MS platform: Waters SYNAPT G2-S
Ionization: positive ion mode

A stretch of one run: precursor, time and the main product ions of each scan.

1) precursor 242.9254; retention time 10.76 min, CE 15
M/Z & relative abundance \\
134.073 & 100 \\
158.180 & 61 \\
175.124 & 58 \\
227.131 & 56 \\
174.106 & 49 \\
206.100 & 49 \\
157.098 & 47 \\
227.217 & 47 \\
121.077 & 42 \\
130.068 & 42 \\
153.070 & 42 \\
145.081 & 39 \\
155.059 & 37 \\
200.117 & 37 \\
228.074 & 37 \\
124.091 & 33 \\
148.088 & 32 \\
204.139 & 30 \\
150.065 & 28 \\
156.081 & 28 \\
199.122 & 28 \\
211.096 & 28 \\
185.097 & 26 \\
183.106 & 25 \\

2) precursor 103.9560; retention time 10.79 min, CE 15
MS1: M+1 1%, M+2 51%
M/Z & relative abundance \\
100.913 & 100 \\

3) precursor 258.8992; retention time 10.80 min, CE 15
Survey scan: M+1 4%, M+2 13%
M/Z & relative abundance \\
125.934 & 100 \\
177.063 & 58 \\
130.066 & 54 \\
136.088 & 54 \\
179.120 & 54 \\
243.124 & 52 \\
175.087 & 44 \\
176.115 & 42 \\
202.110 & 42 \\
131.085 & 38 \\
143.070 & 38 \\
171.093 & 38 \\
206.096 & 35 \\
181.231 & 35 \\
142.888 & 33 \\
183.048 & 33 \\
204.127 & 33 \\
146.098 & 31 \\
189.980 & 31 \\
219.989 & 31 \\
197.088 & 29 \\
216.149 & 29 \\

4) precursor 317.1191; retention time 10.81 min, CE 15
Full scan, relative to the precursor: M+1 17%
M/Z & relative abundance \\
317.120 & 100 \\
276.126 & 29 \\
247.890 & 20 \\
132.966 & 19 \\
160.089 & 19 \\
277.141 & 18 \\
277.093 & 14 \\
305.828 & 14 \\

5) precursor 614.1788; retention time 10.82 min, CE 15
M/Z & relative abundance \\
242.927 & 100 \\
582.476 & 80 \\
106.951 & 72 \\
284.055 & 71 \\
356.079 & 62 \\
559.789 & 58 \\
341.032 & 57 \\
259.957 & 55 \\
341.017 & 53 \\
576.782 & 53 \\
147.095 & 53 \\
216.839 & 51 \\
255.240 & 46 \\
542.266 & 46 \\
590.430 & 46 \\
284.048 & 46 \\
348.892 & 42 \\
401.729 & 42 \\
158.961 & 41 \\
250.966 & 37 \\
283.054 & 37 \\
343.197 & 37 \\
160.905 & 35 \\
273.282 & 34 \\
443.288 & 34 \\
122.918 & 32 \\
274.871 & 32 \\
358.061 & 32 \\

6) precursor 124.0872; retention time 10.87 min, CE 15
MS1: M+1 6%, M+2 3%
M/Z & relative abundance \\
124.090 & 100 \\
110.086 & 65 \\
115.044 & 49 \\
107.061 & 48 \\
117.903 & 41 \\
118.030 & 37 \\
118.103 & 37 \\

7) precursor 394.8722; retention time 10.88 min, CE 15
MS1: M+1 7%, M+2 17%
M/Z & relative abundance \\
340.286 & 100 \\
282.896 & 85 \\
348.278 & 85 \\
278.964 & 56 \\
268.152 & 54 \\
361.852 & 50 \\
294.039 & 48 \\
392.210 & 46 \\
122.923 & 44 \\
134.095 & 40 \\
147.104 & 40 \\
177.113 & 40 \\
256.186 & 40 \\
357.145 & 38 \\
376.197 & 33 \\
337.330 & 29 \\

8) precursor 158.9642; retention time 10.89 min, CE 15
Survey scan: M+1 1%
M/Z & relative abundance \\
131.077 & 100 \\
146.086 & 91 \\
135.091 & 85 \\
130.066 & 77 \\
120.084 & 74 \\
132.070 & 63 \\
115.056 & 40 \\

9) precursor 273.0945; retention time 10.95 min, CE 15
M/Z & relative abundance \\
135.104 & 100 \\
147.088 & 63 \\
143.088 & 52 \\
115.095 & 42 \\
245.129 & 39 \\
121.009 & 37 \\
231.151 & 35 \\
148.109 & 33 \\
228.095 & 31 \\
230.155 & 31 \\
151.126 & 28 \\
213.111 & 28 \\

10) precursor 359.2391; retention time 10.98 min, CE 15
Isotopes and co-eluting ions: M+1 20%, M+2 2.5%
M/Z & relative abundance \\
359.239 & 100 \\
224.029 & 8 \\
278.277 & 8 \\
183.092 & 7 \\
115.858 & 6 \\
321.903 & 6 \\
126.161 & 6 \\
156.946 & 6 \\
297.023 & 6 \\
324.045 & 6 \\
275.056 & 5 \\
302.235 & 5 \\
353.694 & 5 \\
311.042 & 5 \\
208.976 & 5 \\
249.929 & 5 \\
286.906 & 5 \\
298.731 & 5 \\
122.012 & 4 \\
172.794 & 4 \\
275.168 & 4 \\
335.050 & 4 \\
263.197 & 4 \\
244.927 & 4 \\
315.800 & 4 \\
344.079 & 4 \\
156.868 & 4 \\
331.139 & 4 \\

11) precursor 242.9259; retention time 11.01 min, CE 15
M/Z & relative abundance \\
160.088 & 100 \\
173.107 & 100 \\
145.084 & 89 \\
218.131 & 83 \\
227.118 & 83 \\
185.055 & 72 \\
121.030 & 67 \\
122.092 & 61 \\
188.133 & 61 \\
142.065 & 58 \\
148.090 & 53 \\
162.106 & 53 \\
227.105 & 52 \\
175.121 & 42 \\

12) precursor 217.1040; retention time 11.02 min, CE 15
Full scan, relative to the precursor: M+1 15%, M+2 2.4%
M/Z & relative abundance \\
198.002 & 100 \\
122.084 & 97 \\
176.116 & 97 \\
108.057 & 96 \\
145.064 & 93 \\
138.077 & 66 \\
217.103 & 66 \\
163.032 & 62 \\
136.088 & 59 \\

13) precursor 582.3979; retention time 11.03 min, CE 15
M/Z & relative abundance \\
582.400 & 100 \\
106.951 & 31 \\
174.938 & 24 \\
158.962 & 13 \\
270.291 & 13 \\
312.790 & 9 \\
539.062 & 9 \\
118.984 & 9 \\
313.946 & 8 \\
535.357 & 7 \\
379.370 & 7 \\
112.898 & 7 \\
170.944 & 6 \\
520.304 & 6 \\
124.930 & 5 \\
161.021 & 5 \\
437.082 & 5 \\

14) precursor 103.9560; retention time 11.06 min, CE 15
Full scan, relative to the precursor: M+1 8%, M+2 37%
M/Z & relative abundance \\
103.223 & 100 \\

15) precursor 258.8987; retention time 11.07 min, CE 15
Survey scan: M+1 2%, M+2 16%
M/Z & relative abundance \\
165.103 & 100 \\
202.132 & 80 \\
107.049 & 63 \\
130.910 & 54 \\
257.066 & 52 \\
159.102 & 52 \\
145.100 & 46 \\
215.153 & 46 \\
103.955 & 45 \\
162.130 & 41 \\
199.086 & 39 \\
139.064 & 33 \\
174.113 & 33 \\
201.074 & 33 \\

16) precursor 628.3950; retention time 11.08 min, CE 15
M/Z & relative abundance \\
122.926 & 100 \\
242.923 & 92 \\
628.386 & 77 \\
485.930 & 69 \\
628.401 & 65 \\
420.831 & 57 \\
557.136 & 54 \\
586.991 & 51 \\
430.173 & 48 \\
543.192 & 44 \\
615.619 & 44 \\
381.844 & 43 \\
325.886 & 38 \\
603.854 & 38 \\
174.935 & 36 \\
562.869 & 36 \\
133.084 & 34 \\
494.780 & 34 \\
372.241 & 33 \\
566.116 & 33 \\
222.908 & 31 \\
258.899 & 31 \\
522.327 & 31 \\
174.048 & 30 \\
290.813 & 30 \\
361.047 & 30 \\
460.909 & 30 \\
594.264 & 28 \\

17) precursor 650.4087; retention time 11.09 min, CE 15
M/Z & relative abundance \\
267.795 & 100 \\
242.926 & 96 \\
389.196 & 85 \\
174.939 & 71 \\
650.417 & 68 \\
546.310 & 60 \\
401.268 & 53 \\
636.906 & 53 \\
229.983 & 51 \\
409.825 & 47 \\
455.669 & 44 \\
516.240 & 44 \\
446.885 & 42 \\
228.965 & 40 \\
495.694 & 40 \\
602.303 & 40 \\
496.788 & 38 \\
197.016 & 36 \\
125.134 & 35 \\
332.801 & 35 \\
310.914 & 33 \\
227.199 & 31 \\
550.471 & 31 \\
158.966 & 29 \\
223.964 & 29 \\
364.847 & 27 \\
593.578 & 27 \\
345.185 & 25 \\

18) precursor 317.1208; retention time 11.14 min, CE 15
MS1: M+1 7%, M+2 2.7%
M/Z & relative abundance \\
317.119 & 100 \\
118.068 & 35 \\
252.049 & 23 \\
101.994 & 18 \\
288.178 & 15 \\
172.110 & 13 \\
249.139 & 13 \\
107.086 & 12 \\
277.176 & 12 \\
132.961 & 12 \\
239.149 & 10 \\
137.072 & 10 \\
301.869 & 10 \\

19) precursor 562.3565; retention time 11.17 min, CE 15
M/Z & relative abundance \\
206.884 & 100 \\
518.416 & 56 \\
205.995 & 54 \\
242.927 & 48 \\
380.898 & 48 \\
521.237 & 48 \\
438.232 & 46 \\
176.873 & 42 \\
255.970 & 42 \\
132.983 & 40 \\
358.859 & 40 \\
446.281 & 38 \\
283.282 & 37 \\
422.765 & 35 \\
124.048 & 31 \\
174.936 & 31 \\
177.849 & 31 \\
360.767 & 29 \\
252.946 & 27 \\

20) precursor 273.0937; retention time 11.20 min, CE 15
M/Z & relative abundance \\
186.045 & 100 \\
118.063 & 78 \\
123.093 & 76 \\
138.882 & 71 \\
153.066 & 66 \\
255.313 & 62 \\
114.112 & 58 \\
235.212 & 56 \\
267.190 & 56 \\
105.072 & 51 \\
107.986 & 51 \\
178.053 & 51 \\
180.112 & 51 \\
231.122 & 51 \\
199.100 & 49 \\
207.987 & 49 \\
170.885 & 47 \\
191.905 & 47 \\
222.110 & 47 \\
189.082 & 45 \\
195.018 & 45 \\
216.087 & 45 \\
255.249 & 45 \\
262.820 & 45 \\
149.023 & 42 \\
183.063 & 42 \\
189.136 & 42 \\
152.050 & 40 \\

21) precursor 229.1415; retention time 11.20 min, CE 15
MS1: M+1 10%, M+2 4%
M/Z & relative abundance \\
133.170 & 100 \\
229.143 & 76 \\
146.084 & 63 \\
172.109 & 53 \\
126.979 & 47 \\
107.059 & 42 \\
122.847 & 41 \\
200.033 & 41 \\
214.061 & 39 \\
185.107 & 37 \\
176.122 & 37 \\
124.087 & 36 \\
213.154 & 36 \\
156.080 & 34 \\
147.079 & 31 \\
164.079 & 31 \\
174.126 & 31 \\
132.081 & 27 \\
144.082 & 24 \\
226.161 & 24 \\

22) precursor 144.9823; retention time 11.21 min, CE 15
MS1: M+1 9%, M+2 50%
M/Z & relative abundance \\
105.954 & 100 \\
103.954 & 92 \\
104.047 & 81 \\
133.091 & 50 \\
105.950 & 17 \\

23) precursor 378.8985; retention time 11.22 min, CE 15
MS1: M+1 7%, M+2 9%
M/Z & relative abundance \\
299.151 & 100 \\
294.208 & 90 \\
353.208 & 67 \\
287.120 & 57 \\
242.924 & 50 \\
264.155 & 50 \\
273.737 & 50 \\
291.242 & 50 \\

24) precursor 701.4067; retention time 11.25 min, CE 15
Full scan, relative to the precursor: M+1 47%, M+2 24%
M/Z & relative abundance \\
701.405 & 100 \\
113.144 & 9 \\
444.003 & 8 \\
670.682 & 7 \\
226.955 & 7 \\
345.132 & 7 \\
629.750 & 6 \\
113.000 & 6 \\
382.180 & 6 \\
394.309 & 6 \\
686.786 & 6 \\
646.392 & 5 \\
230.036 & 5 \\
669.307 & 5 \\
483.977 & 5 \\
577.720 & 5 \\
420.107 & 5 \\
460.183 & 5 \\
496.773 & 5 \\
601.290 & 5 \\
406.030 & 4 \\
481.203 & 4 \\
301.947 & 4 \\
414.202 & 4 \\
488.868 & 4 \\
593.648 & 4 \\
193.172 & 4 \\
357.344 & 4 \\

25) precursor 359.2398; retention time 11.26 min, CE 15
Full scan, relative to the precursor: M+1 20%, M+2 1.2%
M/Z & relative abundance \\
359.241 & 100 \\
219.168 & 5 \\
309.867 & 4 \\
334.958 & 4 \\
145.006 & 4 \\
226.954 & 3 \\
114.035 & 3 \\
192.179 & 3 \\
281.292 & 3 \\
319.391 & 3 \\
349.175 & 3 \\
120.088 & 3 \\
222.865 & 3 \\
140.031 & 2 \\
175.990 & 2 \\
302.043 & 2 \\
314.295 & 2 \\

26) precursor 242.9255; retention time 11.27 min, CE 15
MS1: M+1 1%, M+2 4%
M/Z & relative abundance \\
172.087 & 100 \\
188.120 & 82 \\
206.156 & 78 \\
109.075 & 76 \\
123.093 & 57 \\
162.085 & 57 \\
187.111 & 51 \\
159.091 & 47 \\
202.121 & 45 \\
159.098 & 41 \\
240.007 & 41 \\
184.044 & 39 \\
126.042 & 39 \\
129.070 & 37 \\
216.144 & 35 \\
162.001 & 33 \\
174.075 & 33 \\
218.126 & 31 \\
147.089 & 29 \\
118.067 & 27 \\
198.105 & 27 \\

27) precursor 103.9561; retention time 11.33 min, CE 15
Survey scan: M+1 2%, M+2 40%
M/Z & relative abundance \\
102.441 & 100 \\
100.475 & 95 \\

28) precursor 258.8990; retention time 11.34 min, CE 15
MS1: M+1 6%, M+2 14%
M/Z & relative abundance \\
185.118 & 100 \\
202.111 & 90 \\
240.136 & 82 \\
184.111 & 77 \\
242.127 & 74 \\
133.089 & 62 \\
111.047 & 59 \\
149.079 & 59 \\
132.095 & 58 \\
162.103 & 49 \\
256.077 & 46 \\
256.857 & 46 \\
192.140 & 44 \\
174.128 & 41 \\
200.034 & 36 \\
218.141 & 36 \\

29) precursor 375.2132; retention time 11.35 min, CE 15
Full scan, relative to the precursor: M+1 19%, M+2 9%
M/Z & relative abundance \\
320.970 & 100 \\
174.972 & 95 \\
356.868 & 82 \\
299.170 & 77 \\
145.077 & 56 \\
322.310 & 54 \\
310.817 & 44 \\
112.895 & 38 \\
242.105 & 38 \\

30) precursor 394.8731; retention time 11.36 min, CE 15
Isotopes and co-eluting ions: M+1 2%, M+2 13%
M/Z & relative abundance \\
357.153 & 100 \\
254.215 & 67 \\
177.112 & 65 \\
334.163 & 58 \\
384.985 & 50 \\
122.927 & 38 \\

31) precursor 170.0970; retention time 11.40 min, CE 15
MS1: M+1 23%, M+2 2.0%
M/Z & relative abundance \\
143.075 & 100 \\
117.058 & 90 \\
144.077 & 80 \\
158.097 & 69 \\
105.978 & 47 \\
142.058 & 47 \\
151.055 & 47 \\
153.103 & 31 \\
137.996 & 29 \\
170.097 & 22 \\

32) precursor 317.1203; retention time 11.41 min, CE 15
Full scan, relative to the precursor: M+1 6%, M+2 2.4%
M/Z & relative abundance \\
245.119 & 100 \\
170.098 & 97 \\
261.171 & 97 \\
178.836 & 70 \\
312.299 & 63 \\
156.095 & 50 \\
179.028 & 50 \\

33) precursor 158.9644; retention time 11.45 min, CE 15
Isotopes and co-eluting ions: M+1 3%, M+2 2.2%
M/Z & relative abundance \\
134.821 & 100 \\
121.075 & 90 \\
145.072 & 78 \\
114.970 & 76 \\
105.856 & 75 \\
153.870 & 63 \\
117.059 & 44 \\
149.944 & 38 \\
110.998 & 32 \\
118.995 & 29 \\
143.133 & 28 \\
143.074 & 26 \\
120.078 & 25 \\
144.166 & 24 \\
145.902 & 24 \\
147.812 & 24 \\

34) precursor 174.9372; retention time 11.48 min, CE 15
M/Z & relative abundance \\
144.082 & 100 \\
164.043 & 63 \\
136.021 & 52 \\
135.014 & 44 \\
164.036 & 44 \\
145.072 & 39 \\
132.082 & 31 \\
143.076 & 28 \\
121.087 & 24 \\

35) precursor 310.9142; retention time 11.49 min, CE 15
M/Z & relative abundance \\
154.062 & 100 \\
141.994 & 77 \\
181.087 & 74 \\
146.058 & 57 \\
229.061 & 49 \\
242.144 & 46 \\

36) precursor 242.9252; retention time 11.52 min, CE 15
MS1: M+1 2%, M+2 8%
M/Z & relative abundance \\
185.107 & 100 \\
233.823 & 71 \\
124.087 & 71 \\
128.137 & 65 \\
179.054 & 61 \\
188.772 & 61 \\
124.903 & 59 \\
149.010 & 59 \\
102.023 & 59 \\
197.216 & 57 \\
202.095 & 55 \\
217.029 & 53 \\
229.173 & 53 \\
170.068 & 49 \\
183.193 & 49 \\
109.045 & 49 \\
230.013 & 47 \\
102.997 & 45 \\
169.946 & 43 \\
201.135 & 43 \\
126.897 & 41 \\
184.085 & 41 \\
196.135 & 41 \\
197.229 & 41 \\
221.085 & 41 \\
131.915 & 39 \\
169.971 & 39 \\
148.844 & 37 \\

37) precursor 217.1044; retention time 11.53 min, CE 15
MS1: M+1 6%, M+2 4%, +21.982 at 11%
M/Z & relative abundance \\
142.069 & 100 \\
202.134 & 92 \\
162.091 & 74 \\
133.077 & 66 \\
177.142 & 66 \\
161.088 & 63 \\
194.795 & 49 \\
177.130 & 48 \\
143.082 & 43 \\
120.083 & 40 \\
176.101 & 38 \\
120.069 & 38 \\
104.051 & 35 \\
200.759 & 30 \\

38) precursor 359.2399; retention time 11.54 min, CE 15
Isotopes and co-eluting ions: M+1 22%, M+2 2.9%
M/Z & relative abundance \\
359.239 & 100 \\
327.966 & 5 \\
136.018 & 4 \\
236.113 & 4 \\
240.028 & 4 \\
228.174 & 4 \\
286.189 & 4 \\
303.100 & 3 \\
191.003 & 3 \\
255.156 & 3 \\
268.299 & 3 \\
339.060 & 3 \\
149.104 & 3 \\

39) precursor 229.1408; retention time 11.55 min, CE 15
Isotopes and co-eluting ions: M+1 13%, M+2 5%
M/Z & relative abundance \\
174.103 & 100 \\
111.040 & 78 \\
134.097 & 75 \\
189.112 & 61 \\
189.027 & 59 \\
119.058 & 49 \\
149.095 & 49 \\
142.065 & 39 \\
203.073 & 39 \\
148.086 & 35 \\
120.082 & 31 \\
187.108 & 29 \\
198.102 & 29 \\

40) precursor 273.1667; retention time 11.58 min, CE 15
M/Z & relative abundance \\
273.166 & 100 \\
104.069 & 29 \\
264.026 & 21 \\
123.076 & 20 \\
173.084 & 18 \\
270.976 & 18 \\
159.102 & 17 \\
187.799 & 17 \\
260.139 & 17 \\
203.810 & 16 \\
105.070 & 16 \\
195.102 & 15 \\
256.843 & 15 \\
187.228 & 14 \\
187.089 & 13 \\
258.796 & 13 \\
113.917 & 13 \\
217.097 & 13 \\
169.070 & 12 \\
202.219 & 12 \\
141.943 & 12 \\
216.225 & 12 \\
221.079 & 12 \\
120.160 & 11 \\
155.194 & 11 \\
149.072 & 10 \\
154.148 & 10 \\
159.092 & 10 \\

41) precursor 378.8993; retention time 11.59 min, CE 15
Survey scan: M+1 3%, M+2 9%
M/Z & relative abundance \\
335.228 & 100 \\
126.160 & 94 \\
238.148 & 84 \\
332.977 & 53 \\
319.743 & 51 \\
195.002 & 43 \\
360.839 & 43 \\
248.953 & 39 \\
346.882 & 39 \\
336.152 & 37 \\
297.320 & 33 \\
332.341 & 33 \\
206.030 & 29 \\
248.117 & 29 \\

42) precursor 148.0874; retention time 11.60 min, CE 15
M/Z & relative abundance \\
133.089 & 100 \\
135.091 & 90 \\
105.954 & 74 \\
108.065 & 65 \\
107.075 & 64 \\
131.060 & 61 \\
135.098 & 49 \\

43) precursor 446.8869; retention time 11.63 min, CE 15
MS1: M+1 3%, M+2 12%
M/Z & relative abundance \\
242.932 & 100 \\
174.937 & 59 \\
158.964 & 46 \\
200.978 & 46 \\
106.952 & 36 \\
196.931 & 29 \\
128.099 & 27 \\
242.999 & 27 \\
342.020 & 27 \\
345.327 & 27 \\
445.320 & 27 \\

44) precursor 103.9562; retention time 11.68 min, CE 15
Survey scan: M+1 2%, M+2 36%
M/Z & relative abundance \\
102.053 & 100 \\

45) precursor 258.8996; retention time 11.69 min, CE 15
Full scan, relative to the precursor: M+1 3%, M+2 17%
M/Z & relative abundance \\
201.128 & 100 \\
136.086 & 45 \\
147.090 & 39 \\
229.173 & 38 \\
190.138 & 35 \\
121.092 & 34 \\
147.116 & 28 \\
218.128 & 24 \\
159.201 & 24 \\
240.269 & 23 \\
243.159 & 20 \\
173.097 & 19 \\

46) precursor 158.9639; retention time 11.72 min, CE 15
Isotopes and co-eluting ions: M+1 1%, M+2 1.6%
M/Z & relative abundance \\
112.110 & 100 \\
142.932 & 89 \\
116.912 & 70 \\
117.056 & 53 \\
153.804 & 42 \\
114.935 & 38 \\
157.075 & 36 \\
112.056 & 34 \\
144.081 & 33 \\
106.040 & 32 \\
120.849 & 32 \\

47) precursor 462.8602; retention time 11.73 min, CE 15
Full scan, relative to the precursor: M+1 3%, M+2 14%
M/Z & relative abundance \\
317.292 & 100 \\
106.952 & 52 \\
311.970 & 51 \\
342.407 & 43 \\
338.930 & 41 \\
442.732 & 38 \\
190.908 & 32 \\
347.990 & 30 \\
122.926 & 30 \\
199.197 & 28 \\
237.773 & 26 \\
257.283 & 26 \\
260.896 & 25 \\
373.444 & 25 \\
228.874 & 24 \\
239.890 & 23 \\
239.923 & 23 \\
266.957 & 23 \\
420.235 & 23 \\
453.828 & 23 \\
240.178 & 22 \\
384.291 & 22 \\
444.961 & 22 \\
447.930 & 22 \\
176.877 & 21 \\
209.035 & 20 \\
298.176 & 18 \\
355.714 & 18 \\

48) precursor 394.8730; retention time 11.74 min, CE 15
M/Z & relative abundance \\
356.250 & 100 \\
173.106 & 87 \\
261.122 & 79 \\
380.064 & 79 \\
304.227 & 63 \\
148.087 & 61 \\
357.153 & 61 \\
357.141 & 52 \\
327.092 & 50 \\
148.926 & 39 \\

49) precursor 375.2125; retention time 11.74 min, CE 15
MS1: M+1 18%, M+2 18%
M/Z & relative abundance \\
206.122 & 100 \\
356.736 & 100 \\
309.791 & 87 \\
124.951 & 74 \\
255.234 & 66 \\
286.225 & 64 \\
240.003 & 62 \\
190.119 & 59 \\
247.148 & 59 \\
292.703 & 59 \\
226.003 & 51 \\
252.135 & 51 \\
257.242 & 49 \\
258.223 & 49 \\
302.184 & 36 \\
358.234 & 36 \\
255.226 & 32 \\

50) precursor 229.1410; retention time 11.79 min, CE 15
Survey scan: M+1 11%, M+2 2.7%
M/Z & relative abundance \\
149.109 & 100 \\
159.107 & 53 \\
179.833 & 51 \\
112.131 & 46 \\
134.137 & 42 \\
145.077 & 40 \\
204.901 & 40 \\
229.145 & 39 \\
157.963 & 36 \\
202.194 & 36 \\
100.988 & 34 \\
189.969 & 34 \\
209.082 & 31 \\
213.115 & 31 \\
127.837 & 30 \\
173.120 & 30 \\
187.111 & 30 \\
117.148 & 29 \\
155.841 & 26 \\
183.180 & 24 \\
188.995 & 23 \\
125.102 & 23 \\
187.775 & 22 \\
192.801 & 22 \\
202.100 & 22 \\
221.018 & 22 \\
138.077 & 22 \\
149.864 & 21 \\

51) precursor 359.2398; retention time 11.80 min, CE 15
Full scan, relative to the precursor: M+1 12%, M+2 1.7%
M/Z & relative abundance \\
359.242 & 100 \\
190.102 & 23 \\
237.161 & 14 \\
107.124 & 13 \\
174.135 & 11 \\
189.091 & 10 \\
335.750 & 8 \\
128.984 & 8 \\
184.889 & 8 \\
146.058 & 7 \\
343.091 & 7 \\
184.115 & 6 \\
153.111 & 6 \\
194.123 & 6 \\
292.125 & 5 \\
327.955 & 5 \\
